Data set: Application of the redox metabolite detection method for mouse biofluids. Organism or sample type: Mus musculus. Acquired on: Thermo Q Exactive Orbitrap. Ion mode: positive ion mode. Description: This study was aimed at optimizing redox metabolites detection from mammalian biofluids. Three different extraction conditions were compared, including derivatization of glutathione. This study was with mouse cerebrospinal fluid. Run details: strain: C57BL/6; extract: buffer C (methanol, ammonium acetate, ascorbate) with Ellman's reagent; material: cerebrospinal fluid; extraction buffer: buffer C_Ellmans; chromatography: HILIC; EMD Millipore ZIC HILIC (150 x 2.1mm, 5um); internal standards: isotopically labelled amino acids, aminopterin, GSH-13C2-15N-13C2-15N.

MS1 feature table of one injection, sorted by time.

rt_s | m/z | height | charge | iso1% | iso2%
204 | 172.097 | 2.4e4 | - | - | -
205 | 445.724 | 6.4e4 | - | - | -
205 | 281.185 | 6.1e4 | - | - | -
205 | 130.086 | 5.4e4 | - | - | -
205 | 905.891 | 4.4e4 | - | - | -
205 | 171.185 | 3.9e4 | - | - | -
205 | 334.337 | 3.9e4 | - | - | -
205 | 126.055 | 3.9e4 | - | - | -
205 | 461.024 | 3.7e4 | - | - | -
205 | 507.924 | 3.3e4 | - | - | -
205 | 97.651 | 3.1e4 | - | - | -
205 | 903.858 | 2.7e4 | - | - | -
205 | 123.080 | 2.5e4 | - | - | -
205 | 197.153 | 2.5e4 | - | - | -
207 | 116.070 | 5.5e4 | - | - | -
207 | 102.055 | 3.4e4 | - | - | -
207 | 759.219 | 3.1e4 | 1 | 70 | -
207 | 344.227 | 2.9e4 | - | - | -
208 | 135.080 | 4.4e4 | - | - | -
210 | 445.917 | 6.0e4 | - | - | -
210 | 447.940 | 5.6e4 | - | - | -
210 | 868.886 | 5.6e4 | - | - | -
210 | 404.235 | 3.9e4 | - | - | -
210 | 422.976 | 3.7e4 | - | - | -
210 | 220.177 | 3.0e4 | - | - | -
210 | 118.086 | 2.5e4 | - | - | -
210 | 128.070 | 2.3e4 | - | - | -
210 | 317.148 | 2.1e4 | - | - | -
211 | 111.493 | 7.9e4 | - | - | -
211 | 439.380 | 3.9e4 | - | - | -
211 | 99.055 | 3.5e4 | - | - | -
211 | 362.211 | 3.0e4 | - | - | -
211 | 203.143 | 2.7e4 | - | - | -
211 | 445.335 | 2.6e4 | - | - | -
213 | 446.228 | 8.1e4 | - | - | -
213 | 425.287 | 4.5e4 | - | - | -
213 | 432.237 | 3.4e4 | - | - | -
213 | 445.120 | 3.0e4 | - | - | -
214 | 454.924 | 4.1e4 | - | - | -
214 | 901.802 | 3.3e4 | - | - | -
